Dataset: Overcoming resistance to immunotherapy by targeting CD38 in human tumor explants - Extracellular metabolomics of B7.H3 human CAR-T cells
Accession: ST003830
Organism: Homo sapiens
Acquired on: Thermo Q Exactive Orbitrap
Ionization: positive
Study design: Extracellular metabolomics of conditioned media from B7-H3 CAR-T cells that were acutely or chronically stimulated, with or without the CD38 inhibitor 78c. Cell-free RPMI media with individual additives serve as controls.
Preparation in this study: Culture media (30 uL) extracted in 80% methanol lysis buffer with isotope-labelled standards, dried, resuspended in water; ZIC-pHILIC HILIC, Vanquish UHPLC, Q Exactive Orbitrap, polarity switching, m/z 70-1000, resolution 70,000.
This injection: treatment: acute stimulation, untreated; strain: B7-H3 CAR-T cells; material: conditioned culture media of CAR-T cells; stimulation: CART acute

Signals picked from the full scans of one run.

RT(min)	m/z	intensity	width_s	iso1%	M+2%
8.61	200.056	3.1e5	17	-	-
8.63	301.075	3.0e6	10	-	-
8.63	219.098	2.9e6	10	9	-
8.63	490.121	1.6e6	8	-	-
8.63	319.077	1.5e6	11	26	-
8.63	246.061	1.0e6	8	-	-
8.63	489.124	1.0e6	8	-	-
8.63	227.055	7.0e5	11	-	-
8.63	380.048	4.8e5	7	-	-
8.63	474.089	4.8e5	6	-	-
8.63	147.040	4.6e5	8	-	-
8.63	574.197	4.1e5	10	-	-
8.65	202.035	1.7e6	11	-	-
8.65	368.136	7.2e5	11	-	-
8.65	333.099	6.3e5	15	-	-
8.65	412.143	2.9e5	8	-	-
8.65	229.028	2.8e5	9	-	-
8.65	255.067	2.6e5	10	-	-
8.67	248.113	5.7e5	9	-	-
8.69	351.159	1.7e6	13	-	-
8.69	315.088	6.0e5	11	-	-
8.69	273.108	4.1e5	14	-	-
8.71	191.103	1.0e6	14	-	-
8.71	720.019	2.9e5	11	-	-
8.73	299.135	7.4e5	14	-	-
8.75	242.284	7.1e5	15	-	-
8.75	218.066	6.4e5	10	-	-
8.75	142.086	4.9e5	18	-	-
8.75	342.139	4.8e5	9	-	-
8.75	352.104	4.7e5	8	-	-
8.75	168.066	3.2e5	28	-	-
8.76	111.075	1.4e6	3	-	-
8.76	133.073	9.1e5	5	-	-
8.76	97.029	6.4e5	38	-	-
8.76	328.114	3.3e5	7	-	-
8.76	176.074	2.9e5	8	-	-
8.76	404.157	2.8e5	8	-	-
8.78	144.102	2.7e6	14	9	-
8.78	342.044	1.7e6	20	-	-
8.78	200.165	1.4e6	15	-	-
8.78	137.046	1.3e6	24	-	-
8.78	554.057	1.1e6	16	-	-
8.78	609.058	9.0e5	14	-	-
8.78	208.082	8.7e5	8	-	-
8.78	553.060	7.6e5	8	-	-
8.78	109.029	5.7e5	11	-	-
8.78	556.054	5.1e5	11	-	-
8.78	234.149	3.9e5	8	-	-
8.78	143.034	3.6e5	15	-	-
8.78	319.133	2.8e5	7	-	-
8.80	336.053	3.2e6	16	-	-
8.80	219.134	2.4e6	11	-	-
8.80	285.047	2.2e6	17	-	-
8.80	177.044	1.9e6	16	-	-
8.80	442.060	1.8e6	18	-	-
8.80	393.051	1.8e6	16	-	-
8.80	179.041	1.7e6	17	-	-
8.80	607.061	1.6e6	14	-	-
8.80	721.055	1.4e6	16	-	-
8.80	552.061	1.0e6	15	-	-
8.80	293.160	9.8e5	15	-	-
8.80	192.102	9.6e5	11	-	-
8.80	488.178	9.2e5	18	-	-
8.80	256.093	9.0e5	9	-	-
8.80	389.057	8.7e5	17	-	-
8.80	186.149	7.1e5	9	-	-
8.80	551.063	7.0e5	5	-	-
8.80	120.071	6.4e5	8	-	-
8.80	236.077	5.0e5	8	-	-
8.80	234.097	3.6e5	7	-	-
8.82	448.051	3.1e6	18	-	-
8.82	707.076	2.4e6	16	-	-
8.82	283.050	1.7e6	14	-	-
8.82	104.134	1.6e6	8	-	-
8.82	140.082	1.5e6	13	-	-
8.82	292.103	1.3e6	13	-	-
8.82	189.985	1.0e6	7	-	-
8.82	304.046	9.9e5	15	-	-
8.82	181.038	8.9e5	14	-	-
8.82	171.077	7.0e5	11	-	-
8.82	550.064	6.6e5	13	-	-
8.84	112.087	2.1e6	22	-	-
8.84	332.095	2.0e6	8	-	-
8.84	178.086	1.8e6	29	-	-
8.84	287.044	1.7e6	16	-	-
8.84	82.053	1.1e6	16	-	-
8.84	395.048	1.0e6	17	-	-
8.84	605.064	9.6e5	16	-	-
8.84	383.116	6.1e5	7	-	-
8.86	139.098	3.1e6	18	-	-
8.86	184.074	2.1e6	10	-	-
8.86	503.052	1.8e6	18	-	-
8.86	107.065	1.7e6	9	-	-
8.86	84.044	1.6e6	8	-	-
8.86	495.063	1.5e6	17	-	-
8.86	187.070	1.4e6	13	-	-
8.86	164.030	1.1e6	6	-	-
8.86	656.070	9.9e5	6	-	-
8.86	658.067	9.8e5	16	-	-
8.86	505.049	8.3e5	13	-	-
8.86	78.067	7.6e5	13	-	-
8.86	354.077	6.7e5	7	-	-
8.86	79.228	5.8e5	15	-	-
8.86	80.948	5.8e5	13	-	-
8.86	188.128	5.5e5	6	-	-
8.86	200.067	5.5e5	7	-	-
8.88	391.054	2.1e6	16	-	-
8.88	450.048	1.8e6	15	-	-
8.88	93.045	1.7e6	13	-	-
8.88	200.041	1.7e6	7	-	-
8.88	660.064	1.0e6	18	-	-
8.88	132.049	8.7e5	15	-	-
8.88	259.107	8.4e5	14	-	-
8.88	124.040	7.4e5	22	-	-
8.88	115.050	7.0e5	15	-	-
8.88	79.229	7.0e5	15	-	-
8.88	194.033	5.6e5	7	-	-
8.88	79.006	5.0e5	14	-	-
8.88	308.115	4.3e5	18	-	-
8.90	104.136	1.7e6	10	-	-
8.90	184.097	1.6e6	17	-	-
8.90	156.088	1.5e6	6	-	-
8.90	138.066	1.1e6	16	-	-
8.90	139.050	1.1e6	13	-	-
8.90	117.076	9.7e5	13	-	-
8.90	194.081	8.1e5	9	-	-
8.90	79.007	7.2e5	15	-	-
8.90	259.140	6.2e5	16	-	-
8.90	72.056	5.4e5	10	-	-
8.90	91.736	4.9e5	16	-	-
8.92	166.086	2.9e6	33	20	-
8.92	120.081	2.2e6	25	-	-
8.92	291.160	2.1e6	13	-	-
8.92	111.068	2.1e6	13	-	-
8.92	104.078	2.0e6	14	-	-
8.92	156.128	1.9e6	14	-	-
8.92	104.115	1.5e6	8	-	-
8.92	95.060	1.3e6	14	-	-
8.92	125.000	1.1e6	10	-	-
8.92	204.098	1.0e6	11	-	-
8.92	263.146	1.0e6	9	-	-
8.92	266.109	9.5e5	15	-	-
8.92	179.037	8.8e5	14	-	-
8.92	185.092	8.1e5	24	-	-
8.92	104.098	6.1e5	13	-	-
8.92	98.060	5.7e5	16	-	-
8.92	159.084	5.6e5	9	-	-
8.94	196.064	2.4e6	14	-	-
8.94	445.163	1.0e6	11	-	-
8.94	367.066	7.4e5	15	-	-
8.94	453.161	7.2e5	10	-	-
8.94	163.098	7.0e5	18	-	-
8.94	121.063	6.8e5	13	-	-
8.94	218.046	6.3e5	5	-	-
8.96	132.037	1.9e6	10	-	-
8.96	336.087	1.7e6	10	-	-
8.96	132.118	1.6e6	6	-	-
8.96	132.097	1.0e6	11	-	-
8.96	233.077	7.6e5	17	-	-
8.96	149.071	6.2e5	9	-	-
8.97	202.108	2.9e6	13	-	-
8.97	320.115	2.1e6	10	-	-
8.97	220.118	6.9e5	19	-	-
8.97	70.065	6.5e5	10	-	-
8.97	319.118	6.0e5	8	-	-
8.97	135.096	5.6e5	5	-	-
8.99	280.092	1.9e6	9	-	-
8.99	251.111	9.7e5	14	-	-
8.99	294.119	6.0e5	10	-	-
8.99	490.120	4.4e5	16	-	-
8.99	278.124	4.4e5	15	-	-
9.01	500.179	3.2e6	8	20	-
9.01	174.076	1.7e6	15	-	-
9.01	499.182	8.1e5	7	-	-
9.01	143.082	3.2e5	14	-	-
9.03	196.097	1.9e6	11	-	-
9.03	188.092	5.5e5	16	-	-
9.03	202.082	5.2e5	7	-	-
9.03	131.082	4.2e5	9	-	-
9.03	142.087	4.1e5	9	-	-
9.05	301.151	8.0e5	11	-	-
9.05	198.113	5.0e5	10	-	-
9.05	393.060	5.0e5	8	-	-
9.05	100.076	4.8e5	15	-	-
9.05	409.074	4.6e5	8	-	-
9.05	369.088	4.6e5	6	-	-
9.05	318.079	4.1e5	10	-	-
9.05	419.080	3.6e5	10	-	-
9.05	160.043	3.5e5	10	-	-
9.05	91.052	3.2e5	8	-	-
9.05	365.106	2.7e5	9	-	-
9.07	147.076	2.9e6	3	-	-
9.07	377.086	2.8e6	9	14	-
9.07	273.108	2.5e6	11	-	-
9.07	148.043	2.0e6	10	-	-
9.07	458.168	1.4e6	8	-	-
9.07	758.218	1.3e6	10	-	-
9.07	127.039	1.2e6	38	-	-
9.07	163.060	1.1e6	31	-	-
9.07	296.098	9.9e5	10	-	-
